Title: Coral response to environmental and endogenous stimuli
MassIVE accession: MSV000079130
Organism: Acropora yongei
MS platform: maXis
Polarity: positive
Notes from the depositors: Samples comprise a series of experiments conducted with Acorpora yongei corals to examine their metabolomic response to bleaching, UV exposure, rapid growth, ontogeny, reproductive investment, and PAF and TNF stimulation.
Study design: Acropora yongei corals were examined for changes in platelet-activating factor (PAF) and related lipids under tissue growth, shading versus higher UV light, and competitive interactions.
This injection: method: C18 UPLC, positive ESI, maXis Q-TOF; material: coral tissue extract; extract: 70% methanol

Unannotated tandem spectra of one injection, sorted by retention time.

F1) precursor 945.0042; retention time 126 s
MZ: 944.991 932.446 823.021 728.775 641.109
Abund: 100.0 22.9 34.4 32.8 30.3

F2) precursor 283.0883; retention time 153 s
MZ: 262.922 244.915 242.914 238.883 234.959 234.937 232.085 230.931 216.918 215.917 211.098 196.992 192.871 190.952 175.108 168.902 167.920 156.919 144.977 139.004 137.058 136.060 127.028 126.063 123.118 110.974 100.987 99.985
Abund: 13.3 15.7 13.0 13.0 14.4 13.6 14.9 14.9 13.0 16.7 16.5 14.9 14.9 14.1 12.8 11.5 14.1 15.7 13.6 14.9 19.8 100.0 13.0 13.3 13.6 12.8 11.2 11.5

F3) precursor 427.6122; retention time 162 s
MZ: 425.760 424.205 410.190 409.372 388.889 380.086 346.002 332.067 330.875 309.154 297.080 295.100 291.046 290.035 256.093 218.098 217.088 216.087 203.148 194.117 192.076 157.993 140.078 137.059 136.061 119.040 112.049 95.026
Abund: 14.6 12.5 11.2 11.6 11.2 11.8 10.3 16.6 15.7 10.5 11.0 12.5 11.8 10.3 13.8 11.4 17.0 26.2 15.3 12.3 14.8 9.7 12.0 20.6 100.0 12.3 65.6 12.0

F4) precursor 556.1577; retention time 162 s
MZ: 543.917 511.228 480.948 455.300 425.093 416.965 412.090 389.836 374.161 373.177 358.228 358.108 333.058 330.216 330.061 327.178 318.060 313.191 225.088 207.075 204.093 191.073 156.113 146.055 138.102 137.063 136.061 119.036
Abund: 4.9 5.3 8.9 6.7 7.3 5.9 6.3 10.2 7.9 5.0 8.7 5.6 13.3 5.3 6.6 11.0 5.6 4.6 8.7 6.4 8.3 7.4 5.3 8.6 5.2 26.5 100.0 6.6

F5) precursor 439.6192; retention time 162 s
MZ: 410.375 397.945 388.693 387.204 360.983 359.921 357.216 347.878 332.071 325.173 323.116 312.357 309.077 264.030 245.083 237.123 230.892 217.088 216.086 200.996 187.018 184.066 138.072 137.063 136.060 129.102 109.053 105.071
Abund: 10.9 9.5 10.3 10.2 9.7 9.7 10.0 9.0 13.1 10.3 10.0 10.7 9.8 10.9 12.8 9.3 9.5 9.3 27.8 11.6 9.0 8.6 8.6 15.2 100.0 9.3 11.2 9.1

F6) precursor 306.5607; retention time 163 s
MZ: 298.068 291.997 291.039 289.995 270.976 265.985 249.102 247.973 233.071 227.878 208.892 202.893 191.051 189.122 189.037 177.097 174.088 161.095 152.059 151.120 136.077 136.060 130.081 129.102 125.019 119.973 115.089 112.048
Abund: 31.0 31.5 25.4 27.4 37.1 26.4 26.9 25.4 40.1 26.4 35.0 25.4 31.0 28.4 36.5 25.9 26.4 27.9 34.0 31.0 28.4 100.0 27.9 24.9 35.5 25.9 32.5 31.0

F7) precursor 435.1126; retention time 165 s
MZ: 384.272 381.395 379.888 370.896 367.096 350.854 340.894 333.091 324.724 322.117 321.118 319.382 318.955 318.727 299.885 291.128 290.049 228.163 216.085 207.077 185.085 161.057 137.063 136.061 129.101 119.036 116.075 112.048
Abund: 7.8 8.4 9.1 7.3 8.4 9.2 7.3 9.0 10.6 7.4 7.4 10.4 9.2 9.5 10.5 8.5 7.4 8.4 19.4 8.0 7.7 7.8 15.7 100.0 8.4 7.1 10.1 8.3

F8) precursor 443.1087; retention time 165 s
MZ: 422.199 410.359 385.068 377.874 374.200 359.023 346.013 310.061 292.858 277.972 258.091 256.106 240.994 239.123 216.086 187.111 161.057 159.071 158.965 153.058 152.056 137.065 136.061 127.050 117.070 113.042 109.076 102.056
Abund: 18.1 19.1 17.8 19.7 16.8 17.4 23.0 21.7 18.1 18.1 18.1 19.7 19.4 17.1 51.3 18.1 19.7 18.1 19.7 18.4 100.0 17.8 46.4 16.4 16.1 17.4 17.4 25.0

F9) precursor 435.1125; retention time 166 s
MZ: 408.189 407.727 385.072 380.187 378.834 374.462 371.154 370.364 368.949 362.217 351.111 319.852 316.065 312.066 300.203 294.984 279.814 259.122 240.109 232.027 216.085 200.995 156.073 152.056 137.068 136.062 128.103 127.048
Abund: 9.5 7.2 7.5 10.3 8.3 10.9 7.7 8.6 7.6 7.9 8.7 10.2 8.3 11.7 8.5 10.2 11.0 8.9 9.3 9.5 8.3 8.6 8.2 8.3 9.2 100.0 7.5 8.3

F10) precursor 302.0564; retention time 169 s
MZ: 285.165 282.903 281.179 274.123 271.897 258.929 250.072 244.128 243.898 239.086 231.049 230.925 223.911 209.088 199.983 199.865 197.045 194.125 187.108 169.091 159.091 159.041 153.049 147.000 143.119 136.070 130.085 109.099
Abund: 59.3 100.0 61.6 77.9 74.4 62.8 70.9 70.9 60.4 80.2 59.3 57.0 59.3 57.0 64.0 69.8 64.0 57.0 61.6 68.6 62.8 80.2 62.8 68.6 62.8 57.0 62.8 62.8

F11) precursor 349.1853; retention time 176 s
MZ: 349.183 323.929 322.909 273.110 269.919 255.966 252.938 245.018 241.078 236.900 231.119 224.051 209.108 205.886 202.060 196.110 190.889 180.062 177.033 167.114 160.094 151.091 147.106 131.004 120.076 113.994 104.930 99.038
Abund: 100.0 12.8 7.3 10.0 11.7 9.3 7.8 7.3 7.3 7.6 8.5 7.4 7.1 9.3 7.8 7.4 10.9 9.0 11.1 7.3 7.6 10.4 7.9 9.7 9.8 8.3 11.7 6.7

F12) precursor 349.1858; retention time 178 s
MZ: 349.183 347.058 280.066 268.916 256.906 242.886 241.118 240.905 235.078 234.904 232.024 223.876 212.941 212.111 205.147 205.124 195.878 189.048 180.102 165.032 147.096 132.927 132.054 129.099 123.038 120.078 112.994 104.064
Abund: 100.0 7.4 8.4 7.8 9.5 8.9 8.3 10.0 7.6 9.5 7.6 9.4 8.3 10.7 8.7 8.9 7.8 7.1 7.8 7.9 7.9 7.8 10.4 7.0 7.0 8.6 8.4 11.3

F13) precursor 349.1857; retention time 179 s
MZ: 349.181 339.081 309.140 274.908 266.142 264.984 260.102 252.156 248.002 244.100 241.872 232.934 228.918 221.008 202.858 200.950 195.030 189.010 158.056 144.018 138.039 136.059 129.096 120.074 115.087 114.982 102.053 98.058
Abund: 100.0 15.5 14.2 16.7 18.6 15.1 17.7 18.0 18.6 18.9 13.9 23.0 20.8 13.2 19.2 24.0 15.1 14.8 13.6 13.2 19.9 16.1 17.3 14.8 15.8 13.6 18.6 18.0

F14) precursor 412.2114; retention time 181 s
MZ: 406.903 359.257 349.379 341.243 309.091 298.030 295.897 278.061 275.918 250.078 247.100 213.124 201.099 200.941 186.126 185.078 185.042 184.073 166.061 161.135 144.066 142.052 137.094 136.047 132.061 127.030 110.072 93.069
Abund: 11.9 18.1 16.0 11.7 13.8 13.6 15.5 12.1 12.9 14.1 13.6 15.2 13.3 13.6 13.6 15.7 13.8 100.0 11.9 14.5 16.0 12.6 13.3 17.4 16.7 14.5 22.4 11.4

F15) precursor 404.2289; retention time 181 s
MZ: 404.226 402.275 396.881 359.204 351.681 338.392 330.137 327.214 290.910 260.131 253.149 253.092 252.792 252.137 250.122 243.121 212.097 170.060 165.088 140.088 136.077 135.078 132.102 132.079 116.067 105.106 104.106 97.073
Abund: 32.9 19.6 21.5 18.7 20.3 19.3 19.0 18.4 19.0 17.1 22.2 18.4 17.7 17.1 18.0 20.3 19.9 47.1 22.8 18.7 16.8 19.0 47.5 28.8 17.1 17.7 100.0 18.0

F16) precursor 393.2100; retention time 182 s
MZ: 393.211 391.197 391.142 342.193 334.171 331.216 330.908 315.765 294.141 293.148 277.710 276.925 276.888 267.987 267.954 265.074 256.941 255.145 253.045 222.903 218.054 180.931 180.111 169.096 149.021 126.057 119.088 101.949
Abund: 100.0 10.0 9.1 7.9 15.3 8.4 12.1 8.8 12.3 10.2 13.9 9.1 8.1 10.2 13.0 11.6 10.2 13.7 14.8 8.8 11.8 10.4 11.1 15.1 10.2 11.8 8.1 12.1

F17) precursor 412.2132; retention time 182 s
MZ: 398.152 390.284 350.876 349.156 346.654 341.236 310.882 283.089 278.155 274.892 258.104 251.156 241.087 229.147 194.053 190.126 186.078 185.121 184.074 144.061 138.053 135.076 129.099 125.098 124.998 123.076 104.107 91.052
Abund: 14.7 13.0 18.3 17.5 15.8 16.1 19.1 13.6 16.1 18.3 25.2 19.4 16.6 12.7 13.0 15.5 16.3 16.1 100.0 14.7 15.5 13.6 33.0 14.4 16.3 16.1 16.3 19.1

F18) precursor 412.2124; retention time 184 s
MZ: 382.251 371.223 367.169 344.006 295.905 293.159 291.875 283.347 263.067 254.129 241.121 235.169 222.933 204.205 192.123 184.073 175.114 167.127 159.083 149.128 141.032 136.928 136.077 130.075 119.001 115.083 104.113 98.973
Abund: 12.3 14.9 12.3 12.1 22.3 13.5 12.8 13.0 14.7 12.6 16.8 11.8 15.2 13.3 16.1 100.0 14.0 14.0 14.2 12.6 14.9 14.5 13.7 12.1 11.8 13.0 24.6 12.8

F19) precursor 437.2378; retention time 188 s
MZ: 437.234 380.847 379.171 371.122 357.279 357.163 314.210 306.149 304.177 297.931 282.978 270.877 265.102 241.044 240.904 232.925 216.136 209.039 205.985 205.127 202.069 196.994 185.093 152.059 146.983 136.975 130.047 129.103
Abund: 100.0 9.2 11.4 10.7 8.8 7.7 8.6 8.6 10.4 7.4 7.7 9.0 7.9 10.4 9.2 10.9 9.3 7.7 10.9 11.3 9.2 8.8 9.2 7.6 8.3 7.2 9.0 10.7

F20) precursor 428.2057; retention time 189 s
MZ: 369.173 358.906 348.111 336.875 330.929 309.909 304.896 300.889 295.196 294.902 286.103 283.109 282.981 245.135 232.928 229.919 221.014 201.119 184.072 167.057 164.919 147.074 143.072 137.094 136.073 123.080 101.951 98.976
Abund: 12.5 13.2 13.4 13.6 12.7 12.5 15.0 12.9 19.9 12.5 12.5 12.0 14.8 12.7 12.2 12.2 15.2 19.6 100.0 13.2 12.0 12.2 13.6 14.8 14.3 12.2 12.5 16.6

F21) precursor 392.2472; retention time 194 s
MZ: 392.243 386.246 383.251 359.865 348.688 344.225 335.933 335.221 334.720 325.877 323.854 322.051 320.719 314.983 314.680 312.196 311.942 309.301 276.945 275.978 242.960 235.105 213.889 157.129 152.951 149.024 136.110 116.105
Abund: 100.0 13.2 15.2 13.2 11.8 27.0 11.4 27.9 15.2 11.0 11.0 12.2 11.4 12.6 15.6 11.4 13.4 15.9 12.2 13.8 12.4 11.0 11.6 10.8 11.4 16.5 12.4 12.4

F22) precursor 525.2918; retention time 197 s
MZ: 525.284 475.074 462.317 449.421 420.157 409.070 406.217 387.889 367.169 367.142 349.930 342.086 331.929 324.904 299.073 285.084 228.088 224.025 213.092 205.093 184.012 162.077 157.131 143.081 140.137 129.102 102.058 101.067
Abund: 100.0 17.9 14.0 16.8 13.2 15.8 13.2 14.7 18.2 15.8 12.6 18.2 16.1 14.5 19.2 15.3 14.2 15.0 16.6 14.0 12.6 12.6 13.2 20.0 16.6 15.8 17.1 14.7

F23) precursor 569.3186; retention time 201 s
MZ: 569.316 537.272 523.772 476.224 441.294 408.852 405.904 404.970 403.694 396.013 393.191 389.981 386.875 357.174 356.185 340.978 336.650 327.171 311.173 302.129 251.108 230.931 226.117 211.087 185.099 181.127 167.086 120.085
Abund: 100.0 18.2 21.2 20.3 17.6 17.6 14.6 17.6 18.8 17.3 20.0 16.7 14.8 15.5 17.6 18.2 19.1 15.1 17.9 15.5 14.8 15.8 15.8 14.8 19.7 16.1 21.2 19.4

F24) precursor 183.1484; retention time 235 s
MZ: 178.953 176.984 174.964 168.928 159.166 158.143 154.986 140.956 134.935 133.982 126.963 120.957 119.956 116.971 101.949 98.973
Abund: 16.2 15.4 12.3 11.3 12.6 4.6 9.8 13.9 11.1 18.5 15.2 11.1 11.3 38.0 100.0 11.6

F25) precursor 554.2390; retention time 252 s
MZ: 460.564 452.384 437.977 382.726 369.223 364.228 353.225 352.211 351.217 332.042 303.963 299.869 291.148 278.183 277.179 249.236 249.183 239.188 239.126 216.090 213.174 200.057 193.120 163.105 137.060 121.042 120.085 97.919
Abund: 18.5 13.8 14.3 17.4 28.1 14.9 14.7 21.2 82.6 12.7 13.4 13.4 14.3 21.2 100.0 16.7 31.4 14.0 12.9 12.9 14.3 12.5 13.8 13.1 13.8 15.1 14.3 13.1

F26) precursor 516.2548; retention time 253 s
MZ: 516.252 508.739 473.263 458.338 411.933 390.033 349.119 337.168 324.885 323.215 323.142 298.062 265.137 243.072 237.111 217.036 210.076 207.096 204.148 195.100 193.131 169.070 159.073 155.105 152.147 145.097 130.061 129.050
Abund: 100.0 17.1 25.7 23.7 17.4 18.1 18.8 19.4 17.8 17.1 17.8 17.4 17.8 17.8 22.4 26.3 16.8 20.1 25.0 17.1 19.7 20.1 17.4 17.1 19.1 19.7 22.0 22.4

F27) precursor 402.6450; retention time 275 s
MZ: 396.205 395.191 394.136 373.993 363.165 348.113 343.258 342.948 321.067 320.657 317.905 317.089 315.892 299.697 293.173 272.115 263.084 253.125 248.950 247.095 233.106 227.128 216.023 185.932 155.108 147.080 135.053 127.032
Abund: 17.0 17.0 18.7 16.5 15.7 16.2 18.4 16.8 18.4 17.8 30.3 17.6 17.6 17.6 16.8 15.9 16.2 17.3 19.5 15.9 15.9 16.5 15.9 16.8 17.0 15.4 15.7 100.0

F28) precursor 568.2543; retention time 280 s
MZ: 566.253 565.311 550.355 510.275 509.214 507.272 487.230 457.716 445.103 413.955 408.382 401.099 400.183 383.251 369.138 364.208 351.217 337.241 309.165 287.162 278.177 277.178 260.177 251.137 231.170 213.165 193.117 105.071
Abund: 25.8 18.6 18.6 22.4 19.3 47.1 20.7 28.5 18.6 19.3 23.0 19.7 19.7 22.7 22.4 22.7 41.0 25.4 20.0 20.7 41.0 100.0 25.8 18.3 21.4 19.7 19.7 22.0

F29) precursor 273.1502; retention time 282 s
MZ: 254.195 253.134 244.271 244.132 235.127 231.137 229.998 226.112 223.109 216.096 213.129 211.090 200.119 175.077 174.091 133.101 109.102 107.085
Abund: 40.6 40.2 37.5 64.7 84.4 57.6 34.8 42.0 32.2 41.1 37.1 50.9 62.5 33.0 33.0 38.8 63.8 100.0

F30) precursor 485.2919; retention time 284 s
MZ: 447.159 436.088 431.290 419.222 414.721 412.281 406.141 399.937 390.961 377.886 371.096 367.448 366.247 351.171 337.903 317.092 309.165 271.101 267.124 258.050 255.123 239.092 228.058 197.084 133.099 130.088 123.118 117.070
Abund: 74.6 77.6 85.1 79.1 68.7 86.6 74.6 100.0 70.2 89.6 77.6 77.6 91.1 79.1 79.1 82.1 68.7 76.1 88.0 94.0 71.6 76.1 74.6 80.6 76.1 94.0 97.0 68.7

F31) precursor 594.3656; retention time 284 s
MZ: 594.359 592.340 577.358 576.353 558.339 550.336 507.307 503.134 494.268 432.017 414.915 397.182 382.009 346.178 311.061 308.161 294.137 280.216 279.148 209.076 195.000 184.074 170.050 156.093 154.120 142.998 132.102 104.105
Abund: 100.0 17.0 31.9 82.8 19.5 15.8 12.6 13.3 13.8 12.6 12.2 12.2 16.1 14.5 13.5 15.1 13.8 12.6 12.6 13.5 14.0 24.1 16.1 12.4 13.3 11.7 40.1 31.0

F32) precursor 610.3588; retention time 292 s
MZ: 577.389 564.323 564.096 550.224 549.589 526.288 525.287 524.684 524.284 506.270 451.300 450.865 415.868 411.166 398.270 396.176 381.861 352.040 346.180 326.114 277.147 272.180 263.116 155.102 140.140 132.097 107.969 104.106
Abund: 19.7 18.2 17.2 19.7 28.1 21.9 57.3 18.2 100.0 28.8 20.1 16.1 26.3 19.3 16.4 24.1 16.1 17.5 26.3 28.1 19.7 16.8 24.5 20.8 17.9 19.7 16.8 16.8

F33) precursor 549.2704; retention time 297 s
MZ: 549.267 532.261 520.522 465.966 439.164 387.208 386.367 365.151 357.224 357.112 352.388 351.039 348.948 342.226 342.097 318.387 303.198 285.187 260.084 251.121 243.063 231.131 214.166 189.030 184.074 173.135 164.994 127.037
Abund: 100.0 7.1 11.3 7.8 15.0 6.8 8.4 7.6 7.9 18.5 10.3 7.8 6.7 7.9 9.0 7.2 8.7 8.0 8.8 7.6 6.8 7.2 6.8 8.0 7.9 6.7 8.2 8.8

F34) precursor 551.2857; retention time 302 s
MZ: 551.279 549.269 548.264 547.236 504.072 454.931 449.025 400.944 388.976 387.232 382.192 372.973 366.887 366.049 360.198 360.065 358.120 349.941 345.825 321.109 297.928 283.123 263.126 235.087 220.935 209.123 161.088 104.104
Abund: 100.0 35.8 15.8 11.1 10.5 10.7 12.6 10.3 11.6 11.3 12.2 10.1 10.1 12.9 16.9 12.2 11.1 11.3 11.8 13.9 10.9 15.2 11.6 13.7 11.6 14.3 13.5 10.3

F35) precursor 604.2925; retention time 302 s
MZ: 460.278 439.941 438.932 438.082 422.012 420.272 419.275 401.270 294.052 293.241 270.109 231.131 227.187 223.135 210.128 206.035 197.129 191.137 186.086 185.076 184.073 169.109 163.115 155.094 143.062 136.045 104.112 95.084
Abund: 10.5 11.5 11.5 10.7 10.5 11.1 14.4 12.9 12.9 10.3 10.5 12.1 11.5 10.1 10.5 10.3 19.1 12.9 10.1 31.4 100.0 10.7 13.6 12.9 10.9 13.3 10.9 15.0

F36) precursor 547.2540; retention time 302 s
MZ: 547.252 545.278 543.305 447.378 441.487 401.056 399.153 387.204 381.154 372.904 359.133 341.104 340.068 337.007 334.899 331.118 328.069 303.190 299.111 283.086 236.162 193.120 184.073 179.150 163.148 133.085 129.053 120.081
Abund: 100.0 16.6 22.8 15.7 15.7 16.6 15.4 21.3 14.8 19.8 16.3 16.6 18.0 15.4 15.4 22.8 17.2 18.0 18.3 15.4 18.0 16.0 20.4 15.7 18.0 17.2 17.5 17.5

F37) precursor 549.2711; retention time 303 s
MZ: 549.270 547.330 547.265 487.258 465.257 433.234 397.993 389.051 359.114 358.960 353.199 335.216 321.880 312.917 282.062 272.016 249.151 235.072 192.946 190.142 184.073 180.071 179.076 158.968 153.087 132.101 119.088 95.049
Abund: 100.0 13.3 42.9 13.8 15.8 14.7 14.7 17.6 13.3 15.0 14.4 17.3 13.3 21.0 17.9 14.4 13.8 15.0 17.9 20.2 19.6 17.9 15.6 13.5 14.7 34.9 14.4 17.9

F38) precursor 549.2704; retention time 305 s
MZ: 549.266 547.248 493.291 477.554 459.655 453.489 447.121 405.167 398.938 387.212 384.440 365.128 359.117 356.145 352.982 322.173 305.151 283.118 281.115 279.118 277.087 214.160 184.069 184.028 135.053 128.039 121.064 115.962
Abund: 100.0 43.1 13.5 15.5 14.4 13.0 12.4 13.5 13.0 14.6 16.6 12.2 14.4 15.7 16.6 17.4 13.0 14.9 13.3 13.3 12.4 14.9 18.2 14.4 16.6 19.1 12.2 11.9

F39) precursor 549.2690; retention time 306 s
MZ: 549.266 547.257 450.476 449.088 448.953 414.040 395.479 388.952 387.842 372.232 369.201 337.135 334.098 333.173 313.177 312.350 309.876 291.916 285.044 259.081 239.089 220.107 213.040 209.119 209.082 187.113 184.069 107.967
Abund: 100.0 40.8 10.6 10.0 9.0 11.3 10.6 10.7 10.6 9.3 9.2 9.3 11.3 10.4 10.2 11.1 11.4 8.8 10.2 8.8 11.4 12.0 10.2 9.9 10.6 8.8 10.6 18.0

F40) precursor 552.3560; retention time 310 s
MZ: 552.352 550.280 535.340 534.341 471.883 451.483 442.224 389.424 362.213 361.209 335.180 277.134 261.019 249.142 236.153 193.082 184.071 179.113 178.108 174.972 160.989 155.078 146.085 143.949 132.102 124.040 104.106 100.041
Abund: 100.0 8.8 23.3 65.6 7.9 8.8 7.1 7.6 11.2 12.8 7.9 7.8 8.3 7.1 9.4 8.4 14.3 14.5 9.9 8.1 7.8 7.1 8.0 8.4 18.2 7.2 53.6 8.3

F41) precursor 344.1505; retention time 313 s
MZ: 314.200 311.070 307.160 294.055 291.909 285.330 263.122 262.029 256.027 239.902 228.133 228.109 228.058 225.989 183.036 165.037 159.000 156.035 150.014 149.019 147.029 146.022 141.991 138.023 135.117 131.001 118.033 116.991
Abund: 19.5 20.9 22.0 15.6 18.7 16.4 100.0 16.7 17.0 17.8 15.9 19.8 33.4 16.7 20.6 19.2 15.3 76.9 16.7 19.2 15.3 18.9 16.7 22.8 27.9 17.6 18.9 16.7

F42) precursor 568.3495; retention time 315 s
MZ: 568.341 550.346 534.370 533.285 506.353 452.172 444.244 443.249 442.241 421.325 412.232 400.235 362.210 361.207 360.203 358.123 353.221 351.074 341.181 332.097 331.912 306.151 277.107 239.009 185.040 183.112 178.106 104.107
Abund: 6.4 4.2 4.6 4.5 5.5 4.6 26.9 30.0 100.0 5.0 4.5 4.7 4.8 8.7 4.1 5.3 6.1 4.5 4.1 4.4 5.2 4.1 4.2 4.7 4.8 5.4 5.4 10.0

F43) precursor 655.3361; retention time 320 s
MZ: 493.275 333.234 332.230 331.226 306.191 257.190 239.179 215.173 213.166 187.145 184.070 173.132 171.119 162.133 161.100 159.113 153.055 149.094 147.115 145.098 145.049 141.072 133.099 133.065 127.038 119.085 117.068 97.027
Abund: 39.7 25.9 25.2 100.0 23.7 26.2 24.9 53.6 32.8 29.3 28.1 35.0 36.3 26.8 23.7 25.2 32.2 22.4 25.9 25.6 31.9 28.4 59.6 27.1 85.8 53.0 28.1 26.5

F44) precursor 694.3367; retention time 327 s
MZ: 691.426 663.666 628.852 616.126 609.347 608.320 606.299 601.229 594.679 580.736 568.016 557.559 537.258 521.289 495.919 479.177 448.476 443.236 430.892 351.253 337.197 241.199 241.115 187.034 184.069 163.107 155.097 145.097
Abund: 54.4 57.8 50.0 47.8 61.1 48.9 53.3 55.5 84.4 48.9 54.4 58.9 75.5 55.5 53.3 48.9 62.2 54.4 71.1 100.0 51.1 46.7 72.2 57.8 56.7 63.3 58.9 50.0

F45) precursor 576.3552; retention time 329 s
MZ: 576.353 560.362 556.925 533.948 532.371 515.101 469.250 426.052 420.929 397.180 389.212 365.193 326.938 306.158 305.081 242.046 184.071 179.108 178.104 163.120 133.104 132.100 131.048 119.084 116.106 115.072 105.111 104.107
Abund: 100.0 9.1 4.1 4.3 4.1 4.1 5.1 5.4 3.9 5.0 3.9 3.8 3.9 4.2 4.3 6.4 7.8 4.0 5.9 3.9 7.1 23.4 5.0 5.5 4.2 4.7 4.6 55.0

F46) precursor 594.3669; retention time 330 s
MZ: 468.261 467.170 428.222 411.384 387.223 386.218 372.199 362.672 346.182 344.860 307.158 306.155 306.115 295.116 293.147 243.168 242.062 234.129 233.128 202.064 178.110 176.090 145.095 134.104 133.106 132.102 107.965 104.107
Abund: 21.2 6.5 9.1 6.1 29.1 8.4 10.1 6.3 31.5 5.7 10.3 72.5 6.5 6.0 11.3 5.4 6.4 17.2 6.2 5.6 6.7 24.0 5.9 8.4 8.0 100.0 5.5 15.0

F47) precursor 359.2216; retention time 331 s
MZ: 299.194 293.054 290.914 261.933 250.951 227.015 223.924 223.079 217.035 212.997 189.016 176.032 167.023 157.034 156.042 149.008 147.030 140.987 131.001 124.995 123.016 121.097 120.022 119.049 119.020 112.992 110.972 106.071
Abund: 19.0 30.3 28.7 20.6 18.7 18.7 19.7 19.4 18.7 19.4 20.0 23.5 21.0 25.5 21.9 25.8 23.9 18.7 100.0 20.3 22.6 23.2 22.3 22.3 21.6 21.3 18.4 21.0

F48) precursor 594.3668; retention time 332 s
MZ: 576.354 560.354 504.291 503.297 487.258 478.780 472.913 469.266 468.261 410.198 409.071 406.322 387.227 385.151 358.180 346.186 331.252 307.162 306.157 295.036 276.121 250.135 235.136 234.030 233.134 132.101 123.038 104.107
Abund: 13.1 9.9 10.3 11.8 11.0 9.5 9.7 31.2 100.0 9.9 9.9 9.2 15.7 11.5 9.2 24.9 12.1 12.8 28.0 11.0 9.5 8.9 8.9 12.1 19.9 37.0 9.2 17.1

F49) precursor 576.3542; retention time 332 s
MZ: 576.354 560.359 542.280 503.791 489.449 457.027 448.271 435.158 413.073 386.997 358.123 347.181 342.127 335.187 333.658 310.188 309.235 301.152 285.085 276.948 220.066 216.154 184.072 157.017 132.099 123.082 104.105 101.003
Abund: 100.0 29.3 15.0 15.3 17.7 17.4 17.1 22.0 15.6 15.0 22.0 16.5 19.6 15.0 19.3 16.8 15.3 23.5 14.7 15.9 16.5 17.1 18.7 15.0 35.5 17.4 30.6 14.7

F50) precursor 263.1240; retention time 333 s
MZ: 261.131 245.040 229.193 222.182 219.015 203.024 197.972 185.015 177.081 159.051 157.032 156.035 153.008 149.092 149.011 147.078 147.033 135.116 135.074 132.029 131.001 127.039 125.015 119.016 117.032 105.020 98.976 97.029
Abund: 17.8 12.6 14.2 19.0 23.0 22.3 15.2 17.1 12.6 13.0 14.0 46.7 14.0 14.0 23.5 24.2 31.8 14.7 14.2 18.5 100.0 26.3 15.9 19.0 16.1 16.3 14.9 24.9

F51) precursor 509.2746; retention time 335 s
MZ: 509.270 507.263 507.191 422.803 421.921 420.871 420.418 419.278 399.200 385.846 372.792 367.215 362.979 354.382 339.144 324.294 322.112 310.072 259.074 235.124 225.116 203.051 190.128 178.108 149.905 137.131 132.102 104.106
Abund: 100.0 9.9 9.7 11.2 9.5 9.7 11.0 10.5 11.6 10.8 9.5 11.6 9.7 10.3 12.5 9.7 9.5 14.2 17.0 11.4 10.8 14.4 12.7 17.4 12.0 13.1 11.0 52.2
